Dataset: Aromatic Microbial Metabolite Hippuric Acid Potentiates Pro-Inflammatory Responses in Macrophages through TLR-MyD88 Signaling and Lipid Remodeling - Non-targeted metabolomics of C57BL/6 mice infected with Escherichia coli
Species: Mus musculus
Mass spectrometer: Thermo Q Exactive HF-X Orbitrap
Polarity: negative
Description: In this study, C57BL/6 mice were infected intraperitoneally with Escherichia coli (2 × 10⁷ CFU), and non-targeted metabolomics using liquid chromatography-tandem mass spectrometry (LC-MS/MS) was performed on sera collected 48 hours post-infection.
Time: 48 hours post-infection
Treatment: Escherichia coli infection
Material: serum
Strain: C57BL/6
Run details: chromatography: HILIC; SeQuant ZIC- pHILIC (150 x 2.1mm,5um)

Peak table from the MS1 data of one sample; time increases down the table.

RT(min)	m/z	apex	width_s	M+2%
5.91	219.1755	3.6e6	6	-
5.91	138.0196	3.2e6	6	-
5.91	196.0728	2.3e6	6	-
5.91	137.1044	1.5e6	6	-
5.93	121.0294	1.9e6	11	-
5.93	112.9856	1.7e6	5	-
5.93	169.8496	3.1e5	39	-
5.93	336.0727	2.8e5	17	-
5.95	87.0451	1.7e6	11	-
5.95	193.0353	1.8e5	15	-
5.95	275.9989	1.7e5	27	-
5.97	219.1755	3.6e6	7	-
5.97	138.0196	3.3e6	7	-
5.97	167.8515	2.4e5	34	-
5.99	143.1077	2.5e6	9	-
6.01	75.0088	2.0e6	69	-
6.01	169.0982	9.6e5	27	-
6.01	287.1363	5.2e5	26	-
6.01	134.0822	1.8e5	18	-
6.03	237.1246	2.3e6	7	-
6.06	129.0194	1.1e6	8	-
6.06	103.0401	8.6e5	14	-
6.06	202.1086	3.2e5	20	-
6.08	219.1756	3.5e6	6	-
6.08	146.0459	2.3e6	14	-
6.08	169.0983	1.3e6	10	-
6.08	171.1391	1.2e6	6	-
6.08	221.0668	4.3e5	28	-
6.08	179.0755	4.0e5	19	-
6.08	206.0461	3.0e5	30	-
6.10	138.0196	3.4e6	6	-
6.10	131.0906	2.8e6	11	-
6.10	237.1246	2.6e6	80	-
6.10	101.0608	1.5e6	7	-
6.10	76.9701	9.2e5	12	-
6.10	168.0501	5.1e5	202	-
6.10	264.1090	3.3e5	18	-
6.10	174.9567	2.3e5	29	-
6.12	121.0506	4.3e5	15	-
6.12	203.0674	4.0e5	29	-
6.12	130.0901	3.1e5	14	-
6.12	136.1011	2.1e5	16	-
6.12	144.9754	2.0e5	110	-
6.14	199.0378	1.1e6	8	-
6.14	130.0846	3.4e5	10	-
6.16	115.0764	1.9e6	18	-
6.16	121.0295	1.8e6	114	-
6.16	173.0568	1.6e6	6	-
6.16	87.0452	1.6e6	18	-
6.16	129.0921	8.5e5	599	-
6.16	99.0451	1.9e5	59	-
6.18	272.9441	1.2e6	44	-
6.18	100.9856	3.1e5	149	-
6.20	171.1391	1.1e6	7	-
6.21	138.0197	3.3e6	21	-
6.21	129.0194	1.3e6	12	-
6.21	270.9461	1.2e6	45	-
6.21	190.0722	2.5e5	36	-
6.21	137.0356	2.0e5	32	-
6.23	254.0156	2.7e5	20	-
6.25	101.0608	1.7e6	12	-
6.25	179.0212	1.4e6	8	-
6.25	200.1041	1.9e5	17	-
6.27	143.1077	2.3e6	43	-
6.27	171.1391	1.1e6	63	-
6.27	147.0299	5.3e5	25	-
6.31	124.9914	7.5e5	33	-
6.33	128.0353	1.3e6	54	-
6.33	155.0463	8.8e5	11	-
6.33	172.9579	6.9e5	25	-
6.35	179.0211	2.2e6	6	-
6.35	191.0198	1.2e6	28	-
6.35	216.0990	5.2e5	26	-
6.35	174.9566	2.4e5	7	-
6.40	76.9701	1.1e6	16	-
6.42	179.0211	2.0e6	11	-
6.42	169.0983	9.0e5	52	-
6.42	155.0020	2.4e5	24	-
6.42	199.0976	2.0e5	71	-
6.44	84.0091	1.7e6	36	-
6.44	78.9189	1.5e6	17	-
6.44	151.0261	9.2e5	18	-
6.44	98.9668	8.0e5	6	-
6.44	634.1806	7.2e5	54	-
6.44	70.2431	2.6e5	50	-
6.44	123.9020	2.3e5	20	-
6.44	710.1520	1.9e5	19	-
6.46	96.9698	3.3e6	6	-
6.46	95.9802	8.7e5	174	-
6.46	96.9774	6.3e5	91	-
6.48	199.0379	2.5e6	7	-
6.48	70.2437	1.7e5	58	-
6.50	525.1754	1.9e5	46	-
6.52	308.0778	3.2e5	18	-
6.53	138.0197	3.1e6	9	-
6.53	135.0299	1.9e6	6	-
6.53	148.0438	1.1e6	6	-
6.53	164.0646	3.5e5	14	-
6.53	136.0403	1.7e5	15	-
6.55	633.1774	3.5e6	93	-
6.55	160.8421	2.8e6	9	-
6.55	101.0608	1.5e6	9	-
6.55	197.8080	1.4e6	5	-
6.55	195.8109	1.2e6	5	-
6.55	164.8362	9.0e5	8	-
6.55	199.8051	6.3e5	5	-
6.55	252.8843	5.3e5	38	-
6.55	254.8822	5.2e5	41	-
6.55	218.0671	4.7e5	36	-
6.55	244.9854	2.2e5	16	-
6.55	242.9875	2.1e5	12	-
6.57	199.0380	3.5e6	11	24
6.57	154.0576	1.3e6	6	-
6.57	196.0650	4.5e5	7	-
6.59	170.9970	9.1e5	31	-
6.61	630.1788	5.5e5	86	-
6.61	152.9959	3.8e5	37	-
6.63	219.1756	3.3e6	9	-
6.63	226.9966	3.3e6	12	-
6.63	208.9347	2.8e6	9	-
6.63	162.8392	2.6e6	3	-
6.63	148.0438	2.0e6	6	-
6.63	197.8081	1.2e6	5	-
6.63	195.8110	1.1e6	5	-
6.63	174.9567	3.0e5	19	-
6.63	372.9710	2.0e5	35	-
6.65	135.0300	3.4e6	7	-
6.65	154.0576	2.2e6	5	-
6.65	260.1141	1.1e6	8	-
6.67	115.0764	1.6e6	9	-
6.67	228.9935	1.3e6	29	-
6.67	191.0199	1.2e6	20	-
6.67	613.1556	1.1e6	69	-
6.67	147.0299	6.4e5	21	-
6.67	315.5829	3.6e5	54	-
6.67	222.0984	2.4e5	15	-
6.68	155.0463	1.7e6	8	-
6.68	208.9859	3.7e5	32	-
6.70	219.1756	3.2e6	5	-
6.70	154.0576	2.3e6	8	-
6.70	300.0396	1.1e6	60	-
6.70	105.0193	8.5e5	42	-
6.70	137.9866	4.4e5	54	-
6.70	258.0751	4.3e5	14	-
6.70	142.9985	3.1e5	45	-
6.70	114.0196	2.1e5	11	-
6.70	300.0090	1.7e5	16	-
6.72	569.1655	2.2e6	59	-
6.72	417.1155	4.4e5	8	-
6.72	254.9813	3.1e5	16	-
6.72	252.9831	2.6e5	17	-
6.72	228.0000	2.5e5	33	-
6.72	209.0336	2.1e5	9	-
6.72	174.0539	1.9e5	10	-
6.74	115.0764	1.5e6	5	-
6.74	101.0608	1.4e6	30	-
6.74	129.0670	1.7e5	9	-
6.76	219.1755	3.2e6	27	-
6.76	138.0196	3.2e6	34	-
6.76	145.0619	1.8e6	9	-
6.76	179.0562	1.4e6	9	-
6.76	197.0820	1.3e6	9	-
6.76	188.0678	1.2e6	8	-
6.76	76.9701	1.1e6	36	-
6.76	230.1035	8.9e5	9	-
6.76	94.9251	4.7e5	10	-
6.76	366.1044	4.1e5	10	-
6.76	224.0445	2.8e5	7	-
6.76	171.0412	2.1e5	14	-
6.78	164.8362	2.6e6	8	-
6.78	197.8080	2.3e6	10	-
6.78	195.8110	1.7e6	10	-
6.78	199.8051	1.2e6	10	-
6.78	158.8467	3.9e5	11	-
6.78	166.8332	2.6e5	10	-
6.78	98.0373	2.0e5	8	-
6.78	201.8022	1.7e5	17	-
6.82	210.9318	2.3e6	14	-
6.82	191.0198	1.6e6	24	-
6.82	175.0725	4.7e5	9	-
6.82	331.5779	3.5e5	53	-
6.82	226.0126	2.1e5	44	-
6.82	133.0506	1.8e5	8	-
6.84	115.0764	1.5e6	27	-
6.84	302.0553	1.9e5	16	-
6.85	84.0091	1.7e6	18	-
6.85	570.1689	8.5e5	65	-
6.85	241.1083	3.3e5	10	-
6.85	264.0878	3.2e5	8	-
6.85	173.5399	1.9e5	12	-
6.85	153.0921	1.8e5	16	-
6.87	181.0368	1.0e6	8	-
6.87	154.0371	4.9e5	70	-
6.87	293.5882	4.6e5	52	-
6.87	348.0873	4.4e5	14	-
6.87	283.0300	2.5e5	9	-
6.87	495.1198	2.5e5	12	-
6.87	294.9935	1.9e5	77	-
6.87	294.0985	1.7e5	8	-
6.87	403.1835	1.6e5	11	-
6.89	203.0827	2.9e6	5	-
6.89	187.0976	4.4e5	16	-
6.89	217.0718	2.0e5	10	-
6.89	361.0074	1.8e5	9	-
6.91	155.0116	2.0e5	14	-
6.93	119.0349	3.2e6	8	-
6.93	102.0560	1.2e6	97	-
6.95	160.8420	3.4e6	4	-
6.95	293.1145	1.9e6	9	-
6.95	134.8946	1.9e6	20	-
6.95	164.8361	1.2e6	4	-
6.95	242.0784	7.2e5	11	-
6.95	278.0550	4.1e5	10	-
6.95	631.1822	2.2e5	78	-
6.95	310.0968	2.0e5	10	-
6.95	223.0089	1.9e5	6	-
6.95	192.0337	1.7e5	17	-
6.97	256.0595	3.1e6	26	34
6.97	130.9572	1.2e6	16	-
6.97	171.1027	6.8e5	11	-
6.97	236.0599	4.7e5	8	-
6.97	96.9770	4.7e5	4	-
6.97	347.0734	3.4e5	10	-
6.97	164.8394	2.5e5	11	-
6.97	315.9846	2.5e5	8	-
6.97	275.0887	2.2e5	8	-
6.97	623.1686	2.1e5	24	-
6.99	239.0038	1.6e6	8	-
6.99	202.1198	9.8e5	16	-
6.99	153.0305	8.9e5	11	-
6.99	334.9917	6.3e5	10	-
6.99	239.0595	3.9e5	11	-
6.99	315.0724	3.7e5	11	-
6.99	238.0074	3.6e5	9	-
6.99	116.0505	2.3e5	10	-
6.99	166.0511	2.1e5	24	-
7.00	316.9810	7.9e5	9	-
7.00	279.0391	2.0e5	12	-
7.02	88.0404	8.8e5	4	-
7.02	417.1154	1.7e5	10	-
7.04	162.8391	3.0e6	3	-
7.04	160.8420	2.8e6	3	-
7.04	196.0649	1.9e6	27	-
7.04	197.8079	1.2e6	4	-
7.04	195.8108	1.1e6	4	-
7.04	212.0235	1.1e6	8	-
7.04	164.8361	8.2e5	8	-
7.04	163.0248	6.4e5	10	-
7.04	199.8050	5.8e5	4	-
7.04	649.1484	4.9e5	24	-
7.04	251.0774	3.6e5	10	-
7.04	189.0405	3.5e5	9	-
7.04	215.0329	2.3e5	29	-
7.04	135.0277	2.0e5	7	-
7.04	134.8661	1.9e5	23	-
7.04	165.8373	1.8e5	27	-
7.04	153.8685	1.8e5	13	-
7.04	233.9244	1.8e5	17	-
7.04	240.0550	1.8e5	10	-
7.06	92.9280	2.1e6	23	-
7.06	94.9251	1.5e6	18	-
7.06	330.9190	1.4e6	21	-
7.06	312.9085	1.4e6	26	45
7.06	686.1170	1.3e6	24	70
7.06	209.9342	1.1e6	26	-
7.06	258.9211	9.2e5	21	-
7.06	181.0289	8.9e5	10	-
7.06	288.9091	7.0e5	29	-
7.06	332.9160	6.2e5	21	-
7.06	70.9460	5.1e5	13	-
7.06	336.8986	4.9e5	57	-
7.06	72.9431	3.8e5	16	-
7.06	311.9121	3.5e5	25	-
7.06	252.9417	2.5e5	17	-
7.06	273.1015	2.4e5	26	-
7.06	211.0395	2.4e5	9	-
7.06	287.9117	2.4e5	27	-
7.06	257.9249	2.4e5	24	-
7.06	146.0822	2.3e5	11	-
7.06	304.0160	2.3e5	26	-
7.06	215.0562	2.0e5	17	-
7.06	306.0130	1.9e5	20	-
7.06	259.9209	1.8e5	20	-
7.08	232.9248	1.1e6	28	-
7.08	169.0198	4.7e5	5	-
7.08	211.9313	3.8e5	27	-
7.08	164.8395	3.1e5	10	-
7.10	130.9572	1.7e6	10	-
7.10	286.9121	1.7e6	27	-
7.10	173.0091	1.6e6	25	-
7.10	167.0228	1.4e6	6	-
7.10	132.9542	6.2e5	25	-
7.10	198.9544	3.9e5	27	-
7.10	212.9286	2.3e5	29	-
7.12	217.1082	3.1e6	10	-
7.12	248.0543	1.4e6	28	-
7.12	648.1450	1.3e6	25	-
7.12	132.0302	1.2e6	8	-
7.12	167.0132	8.2e5	8	-
7.12	72.2393	6.5e5	25	-
7.12	132.8678	5.5e5	39	-
7.12	269.0547	5.1e5	10	-
7.12	276.9317	4.3e5	20	-
7.12	72.2400	4.2e5	25	-
7.12	157.0869	3.9e5	19	-
7.12	329.9227	3.9e5	23	-
7.12	689.1172	3.5e5	23	-
7.12	474.2103	3.1e5	11	-
7.12	247.0606	3.0e5	23	-
7.12	331.9191	2.9e5	21	-
7.12	134.8647	2.5e5	39	-
7.12	271.0518	2.4e5	9	-
7.12	72.3508	2.3e5	24	-
7.12	162.5365	2.1e5	24	-
7.12	72.4612	1.6e5	22	-
7.14	135.8947	2.8e5	25	-
7.14	88.0040	2.3e5	9	-
7.14	287.1251	2.0e5	8	-
7.14	124.0073	1.7e5	8	-
7.15	122.0854	1.4e6	6	-
7.15	178.0543	4.3e5	25	-
7.15	185.0222	4.1e5	12	-
7.15	252.0661	2.2e5	9	-
7.15	114.0196	1.9e5	9	-
7.17	129.0193	3.0e6	9	-
7.17	191.0198	2.7e6	9	-
7.17	343.0784	1.4e6	9	-
7.17	187.0724	2.2e5	6	-
7.17	255.0350	1.8e5	11	-
7.17	235.0824	1.7e5	9	-
7.19	134.8946	2.9e6	7	-
7.19	220.0827	1.8e6	11	-
7.19	162.8391	1.6e6	3	32
7.19	160.8420	1.5e6	3	-
7.19	197.8079	1.3e6	5	-
7.19	136.8916	9.3e5	27	-
7.19	195.8108	8.8e5	5	-
7.19	87.0088	8.6e5	42	-
7.19	177.0405	8.6e5	15	-
7.19	187.0379	7.5e5	9	-
7.19	154.0370	5.4e5	17	-
7.19	189.0350	2.6e5	9	-
7.19	161.0092	2.1e5	38	-
7.21	170.9969	1.2e6	77	-
7.21	390.9816	3.8e5	8	-
7.21	111.0087	3.5e5	30	-
7.21	242.1036	3.0e5	39	-
7.21	145.0142	2.9e5	83	-
7.23	219.1755	3.3e6	7	-
7.23	122.0855	2.3e6	9	-
7.23	215.0926	1.1e6	18	-
7.23	290.0706	1.8e5	10	-
7.23	229.0025	1.8e5	7	-
7.25	174.9567	5.3e5	36	-
7.29	287.0523	1.9e6	5	-
7.29	151.0612	2.9e5	14	-
7.30	172.9579	1.4e6	8	-
7.30	87.0452	1.3e6	15	-
7.30	76.9701	1.2e6	28	-
7.30	87.0088	7.7e5	5	-
7.30	173.0819	2.9e5	36	-
7.30	346.9917	2.2e5	11	-
7.32	194.9059	1.5e6	9	-
7.32	152.9958	4.3e5	9	-
7.32	452.1195	1.9e5	11	-
7.34	287.0523	2.9e6	7	-
7.34	111.0200	1.4e6	9	-
7.34	96.9773	6.7e5	15	-
7.34	416.1427	2.8e5	9	-
7.36	87.0088	8.4e5	15	-
7.36	324.0727	8.0e5	10	-
7.36	191.0562	2.0e5	11	-
7.38	120.0698	1.5e6	6	-
7.38	171.1391	8.8e5	99	-
7.38	116.9285	6.6e5	10	-
7.38	313.0568	1.8e5	11	-
7.40	316.9810	2.1e6	11	-
7.40	239.0038	1.4e6	11	4
7.40	334.9918	1.0e6	12	-
7.40	279.0530	5.5e5	9	-
7.40	315.9847	4.8e5	11	-
7.40	308.9953	4.8e5	11	-
7.40	394.9584	4.7e5	10	-
7.40	333.9953	2.5e5	12	-
7.40	412.9691	1.9e5	11	-
7.42	238.0074	3.2e5	11	-
7.42	139.9845	3.0e5	10	-
7.44	145.0506	1.8e5	25	-
7.46	143.1077	2.1e6	14	-
7.46	120.0698	1.8e6	5	-
7.46	149.0455	8.7e5	5	-
7.46	100.9856	3.1e5	76	-
7.46	193.0718	2.9e5	15	-
7.46	710.1519	2.3e5	23	-
7.47	114.0560	3.3e6	14	-
7.47	157.1234	1.8e6	51	-
7.47	172.9579	1.7e6	9	-
7.47	191.0198	1.2e6	18	-
7.47	147.0299	1.1e6	59	-
7.47	140.0717	2.2e5	96	-
